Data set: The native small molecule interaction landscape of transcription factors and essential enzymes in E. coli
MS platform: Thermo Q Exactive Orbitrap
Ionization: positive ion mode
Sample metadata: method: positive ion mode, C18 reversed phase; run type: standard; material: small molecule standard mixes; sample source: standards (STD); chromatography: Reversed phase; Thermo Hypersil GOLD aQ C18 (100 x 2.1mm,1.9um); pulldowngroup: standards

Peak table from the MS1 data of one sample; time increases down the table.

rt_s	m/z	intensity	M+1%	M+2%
11	335.806	6.7e4	-	-
11	365.855	6.6e4	-	-
11	480.767	6.6e4	-	-
11	249.042	6.5e4	-	-
11	350.881	6.4e4	-	-
11	348.804	6.3e4	-	-
11	326.848	6.3e4	-	-
11	230.890	6.3e4	-	-
11	230.868	6.2e4	-	-
11	450.777	6.2e4	-	-
11	159.982	5.8e4	-	-
11	276.893	5.7e4	-	-
11	277.892	5.7e4	-	-
11	284.930	5.5e4	-	-
11	236.834	5.2e4	-	-
11	468.817	5.1e4	-	-
11	290.926	5.1e4	-	-
11	234.883	5.0e4	-	-
11	425.865	4.8e4	-	-
11	398.806	4.7e4	-	-
11	364.836	4.7e4	-	-
11	189.876	4.3e4	-	-
11	408.825	4.3e4	-	-
11	465.780	4.2e4	-	-
11	316.856	4.2e4	-	-
11	234.900	4.1e4	-	-
11	161.870	4.1e4	-	-
11	203.000	3.9e4	-	-
11	353.806	3.9e4	-	-
11	333.839	3.8e4	-	-
11	210.948	3.7e4	-	-
11	552.697	3.6e4	-	-
11	159.969	3.6e4	-	-
11	217.988	3.6e4	-	-
11	260.899	3.5e4	-	-
11	512.751	3.4e4	-	-
11	350.819	3.3e4	-	-
11	216.889	3.3e4	-	-
11	335.795	3.2e4	-	-
11	436.820	3.2e4	-	-
11	364.799	3.2e4	-	-
11	342.819	3.2e4	-	-
11	233.011	3.2e4	-	-
11	466.788	3.1e4	-	-
11	329.178	3.0e4	-	-
11	308.837	3.0e4	-	-
11	355.871	2.9e4	-	-
11	449.736	2.9e4	-	-
11	463.713	2.9e4	-	-
11	235.881	2.8e4	-	-
11	378.814	2.7e4	-	-
11	256.888	2.6e4	-	-
11	210.972	2.6e4	-	-
11	159.956	2.6e4	-	-
12	302.905	3.1e5	-	-
12	286.870	2.1e5	-	-
12	274.897	1.4e5	-	-
12	295.928	1.2e5	-	-
12	203.881	9.7e4	-	-
12	286.879	9.0e4	-	-
12	179.000	8.5e4	-	-
12	496.713	6.1e4	-	-
12	256.906	6.0e4	-	-
12	324.931	5.7e4	-	-
12	281.876	5.4e4	-	-
12	224.899	5.3e4	-	-
12	236.948	5.3e4	-	-
12	332.842	5.1e4	-	-
12	204.889	5.0e4	-	-
12	306.920	5.0e4	-	-
12	252.959	4.7e4	-	-
12	216.874	3.7e4	-	-
12	244.885	3.7e4	-	-
12	229.449	3.6e4	-	-
12	307.913	3.6e4	-	-
12	195.896	3.5e4	-	-
12	225.927	3.5e4	-	-
12	241.909	3.1e4	-	-
12	366.864	3.1e4	-	-
12	497.770	3.0e4	-	-
12	395.817	2.9e4	-	-
12	540.743	2.8e4	-	-
12	509.721	2.8e4	-	-
12	323.878	2.7e4	-	-
12	294.969	2.6e4	-	-
13	196.920	1.2e5	-	-
13	220.884	1.1e5	-	-
13	209.891	6.2e4	-	-
13	178.922	5.3e4	-	-
13	168.938	5.3e4	-	-
13	266.974	4.6e4	-	-
13	354.769	4.6e4	-	-
13	272.917	4.5e4	-	-
13	215.452	3.9e4	-	-
13	246.902	3.6e4	-	-
13	285.882	3.6e4	-	-
13	248.915	3.2e4	-	-
13	266.926	3.2e4	-	-
13	491.209	3.0e4	-	-
13	188.959	2.9e4	-	-
13	320.809	2.6e4	-	-
14	268.934	9.8e4	-	-
14	214.931	8.6e4	-	-
14	384.819	5.4e4	-	-
14	341.879	3.8e4	-	-
14	383.188	2.7e4	-	-
15	411.849	4.0e4	-	-
15	222.459	3.8e4	-	-
17	322.886	5.2e4	-	-
18	312.889	2.9e4	-	-
18	245.011	2.8e4	-	-
20	354.858	2.6e4	-	-
21	362.871	4.2e4	-	-
23	304.901	2.7e4	-	-
24	342.893	3.6e4	-	-
24	205.012	3.3e4	-	-
26	173.079	3.2e5	-	-
26	181.903	2.8e5	-	-
26	180.902	2.0e5	-	-
26	441.298	1.3e5	-	-
26	266.911	1.0e5	-	-
26	224.956	8.2e4	-	-
26	208.955	8.1e4	-	-
26	194.966	4.4e4	-	-
26	387.816	3.2e4	-	-
26	312.901	2.7e4	-	-
27	261.131	1.5e5	-	-
27	296.912	1.0e5	-	-
27	192.993	7.9e4	-	-
27	305.157	6.5e4	-	-
27	276.842	5.1e4	-	-
27	299.879	4.5e4	-	-
29	336.931	2.5e5	-	-
29	281.016	2.4e5	-	-
29	216.979	2.5e5	-	-
29	409.029	1.9e5	-	-
29	199.004	1.4e5	-	-
29	291.988	1.2e5	-	-
29	201.001	6.3e4	-	-
29	189.034	4.1e4	-	-
31	250.093	8.0e4	-	-
31	266.964	3.0e5	-	-
31	189.928	2.9e5	-	-
31	299.037	2.4e5	-	-
31	257.986	2.4e5	-	-
31	268.940	2.3e5	-	-
31	176.970	2.2e5	-	-
31	271.966	2.1e5	-	-
31	245.934	1.9e5	-	-
31	377.051	1.9e5	-	-
31	270.988	1.9e5	-	-
31	263.971	1.9e5	-	-
31	337.853	1.8e5	-	-
31	355.895	1.7e5	-	-
31	262.972	1.7e5	-	-
31	268.960	1.6e5	-	-
31	211.930	1.6e5	-	-
31	204.496	1.6e5	-	-
31	236.977	1.3e5	-	-
31	405.839	1.3e5	-	-
31	263.934	1.2e5	-	-
31	185.973	1.2e5	-	-
31	176.008	1.2e5	-	-
31	181.915	1.1e5	-	-
31	186.943	1.1e5	-	-
31	337.885	1.1e5	-	-
31	168.484	1.0e5	-	-
31	175.493	9.2e4	-	-
31	304.888	8.9e4	-	-
31	291.929	8.4e4	-	-
31	261.954	7.6e4	-	-
31	193.953	7.4e4	-	-
31	206.962	7.0e4	-	-
31	308.972	6.9e4	-	-
31	220.949	6.3e4	-	-
31	169.917	5.7e4	-	-
31	230.917	5.5e4	-	-
31	261.979	4.8e4	-	-
31	326.944	4.3e4	-	-
32	254.981	3.1e5	-	-
32	240.965	2.9e5	-	-
32	218.957	2.9e5	-	-
32	223.963	2.8e5	-	-
32	295.969	2.8e5	-	-
32	163.043	2.8e5	-	-
32	285.983	2.7e5	-	-
32	174.951	2.6e5	-	-
32	270.967	2.6e5	-	-
32	155.991	2.5e5	-	-
32	197.947	2.5e5	-	-
32	214.970	2.5e5	-	-
32	236.972	2.5e5	-	-
32	184.995	2.4e5	-	-
32	368.903	2.4e5	-	-
32	336.877	2.4e5	-	-
32	160.497	2.3e5	-	-
32	190.946	2.3e5	-	-
32	323.945	2.3e5	28	-
32	153.894	2.1e5	-	-
32	218.013	2.1e5	-	-
32	354.958	2.1e5	-	-
32	162.951	2.1e5	-	-
32	356.885	2.0e5	-	-
32	327.000	2.0e5	-	-
32	227.957	2.0e5	-	-
32	214.950	2.0e5	-	-
32	395.913	1.9e5	-	-
32	347.982	1.8e5	-	-
32	168.962	1.8e5	-	-
32	428.907	1.8e5	-	-
32	238.960	1.8e5	-	-
32	277.949	1.7e5	-	-
32	247.931	1.7e5	-	-
32	253.973	1.6e5	-	-
32	185.964	1.6e5	-	-
32	161.944	1.4e5	-	-
32	264.035	1.4e5	-	-
32	176.967	1.4e5	-	-
32	182.944	1.4e5	-	-
32	300.955	1.4e5	-	-
32	233.026	1.3e5	-	-
32	175.959	1.3e5	-	-
32	194.117	1.3e5	-	-
32	153.495	1.3e5	-	-
32	223.949	1.2e5	-	-
32	182.977	1.2e5	-	-
32	350.893	1.2e5	-	-
32	346.953	1.2e5	-	-
32	230.960	1.2e5	-	-
32	168.020	1.2e5	-	-
32	185.993	1.2e5	-	-
32	332.882	1.2e5	-	-
32	400.911	1.2e5	-	-
32	155.891	1.1e5	-	-
32	259.024	1.0e5	-	-
32	414.890	1.0e5	-	-
32	220.956	1.0e5	-	-
32	336.974	1.0e5	-	-
32	325.934	1.0e5	-	-
32	328.981	9.9e4	-	-
32	206.970	9.7e4	-	-
32	217.955	9.3e4	-	-
32	184.940	8.7e4	-	-
32	183.496	8.4e4	-	-
32	239.967	7.9e4	-	-
32	307.874	6.8e4	-	-
32	235.965	6.7e4	-	-
32	337.959	6.6e4	-	-
32	308.931	6.0e4	-	-
32	247.963	5.9e4	-	-
32	193.962	5.5e4	-	-
32	225.969	5.5e4	-	-
32	190.985	5.1e4	-	-
32	154.510	5.0e4	-	-
32	308.881	4.5e4	-	-
32	331.850	3.7e4	-	-
33	164.967	2.0e5	-	-
33	340.871	1.7e5	-	-
33	263.955	1.5e5	-	-
33	415.899	1.1e5	-	-
33	273.950	1.0e5	-	-
33	241.936	9.8e4	-	-
33	577.824	9.1e4	-	-
33	354.887	8.7e4	-	-
33	264.953	8.0e4	-	-
33	389.326	7.6e4	-	-
33	351.939	7.2e4	-	-
33	218.482	6.3e4	-	-
33	275.000	6.0e4	-	-
33	328.939	4.8e4	-	-
33	172.467	4.6e4	-	-
34	203.452	3.0e5	-	-
34	265.111	2.2e5	-	-
34	319.002	2.0e5	-	-
34	164.510	1.7e5	-	-
34	207.969	1.7e5	-	-
34	264.144	1.6e5	-	-
34	171.535	1.5e5	-	-
34	278.871	1.4e5	-	-
34	283.923	1.4e5	-	-
34	264.585	1.4e5	-	-
34	480.003	1.3e5	-	-
34	190.107	1.3e5	-	-
34	273.999	1.0e5	-	-
34	297.940	8.5e4	-	-
34	278.921	8.4e4	-	-
34	323.869	6.7e4	-	-
34	210.964	5.4e4	-	-
34	266.951	3.9e4	-	-
34	354.924	3.9e4	-	-
35	245.988	2.7e5	-	-
35	292.014	2.5e5	-	-
35	393.934	2.3e5	-	-
35	284.984	2.1e5	-	-
35	188.000	2.1e5	-	-
35	387.903	1.9e5	-	-
35	217.993	1.9e5	-	-
35	234.006	1.7e5	-	-
35	264.048	1.5e5	-	-
35	322.881	1.4e5	-	-
35	315.920	1.3e5	-	-
35	293.012	1.2e5	-	-
35	371.892	8.8e4	-	-
35	219.465	7.9e4	-	-
35	322.897	7.5e4	-	-
35	176.050	7.4e4	-	-
35	217.974	7.3e4	-	-
35	304.988	5.8e4	-	-
35	244.980	5.4e4	-	-
35	345.866	5.2e4	-	-
35	468.053	4.9e4	-	-
35	311.888	4.4e4	-	-
36	179.946	3.1e5	-	-
36	313.884	2.9e5	-	-
36	157.011	2.7e5	-	-
36	194.961	2.5e5	-	-
36	342.887	2.3e5	-	-
36	182.081	2.1e5	-	-
36	227.975	2.1e5	-	-
36	193.970	2.0e5	-	-
36	374.896	1.8e5	-	-
36	182.941	1.8e5	-	-
36	318.905	1.7e5	-	-
36	251.975	1.5e5	-	-
36	295.873	1.4e5	-	-
36	296.881	1.3e5	-	-
36	163.959	1.3e5	-	-
36	312.925	1.3e5	-	-
36	400.895	1.3e5	-	-
36	441.804	1.3e5	-	-
36	323.879	1.1e5	-	-
36	282.935	8.4e4	-	-
36	486.801	8.0e4	-	-
36	326.892	7.5e4	-	-
36	386.918	6.3e4	-	-
36	390.866	5.7e4	-	-
36	312.877	5.4e4	-	-
36	340.890	5.2e4	-	-
36	314.847	5.1e4	-	-
36	164.970	4.8e4	-	-
36	154.947	4.4e4	-	-
36	163.922	3.4e4	-	-
37	195.960	1.9e5	-	-
37	205.001	1.6e5	-	-
37	298.946	1.5e5	-	-
37	261.021	1.4e5	-	-
37	362.908	1.0e5	-	-
37	341.916	1.0e5	-	-
37	159.007	9.4e4	-	-
37	401.893	9.1e4	-	-
37	327.900	8.3e4	-	-
37	221.013	7.6e4	-	-
37	412.850	7.6e4	-	-
37	306.906	6.3e4	-	-
37	401.990	6.3e4	-	-
37	274.965	5.7e4	-	-
37	244.973	5.5e4	-	-
37	283.933	5.0e4	-	-
37	429.853	4.6e4	-	-
37	288.926	4.4e4	-	-
37	158.954	4.4e4	-	-
37	391.864	4.2e4	-	-
37	207.876	4.1e4	-	-
37	311.918	4.0e4	-	-
37	236.984	3.5e4	-	-
38	165.938	2.0e5	-	-
38	191.977	2.0e5	-	-
38	223.981	1.6e5	-	-
38	200.952	1.2e5	-	-
38	220.009	1.1e5	-	-
38	270.975	6.9e4	-	-
38	206.917	5.7e4	-	-
38	165.007	4.8e4	-	-
38	290.926	4.3e4	-	-
38	239.004	3.7e4	-	-
38	344.898	3.0e4	-	-
39	210.972	3.0e5	-	-
39	409.929	2.8e5	-	-
39	206.060	2.3e5	-	-
39	295.017	2.2e5	-	-
39	173.022	2.0e5	-	-
39	248.026	2.0e5	-	-
39	220.040	1.9e5	-	-
39	305.002	1.6e5	-	-
39	308.996	1.4e5	-	-
39	262.003	1.3e5	-	-
39	209.988	1.2e5	-	-
39	326.040	1.0e5	-	-
39	246.862	1.0e5	-	-
39	369.983	9.3e4	-	-
39	330.025	9.3e4	-	-
39	263.002	9.0e4	-	-
39	236.004	8.4e4	-	-
39	291.969	8.4e4	-	-
39	197.957	8.2e4	-	-
39	152.951	8.0e4	-	-
39	244.999	7.2e4	-	-
39	266.064	6.4e4	-	-
39	230.993	6.3e4	-	-
39	188.023	5.9e4	-	-
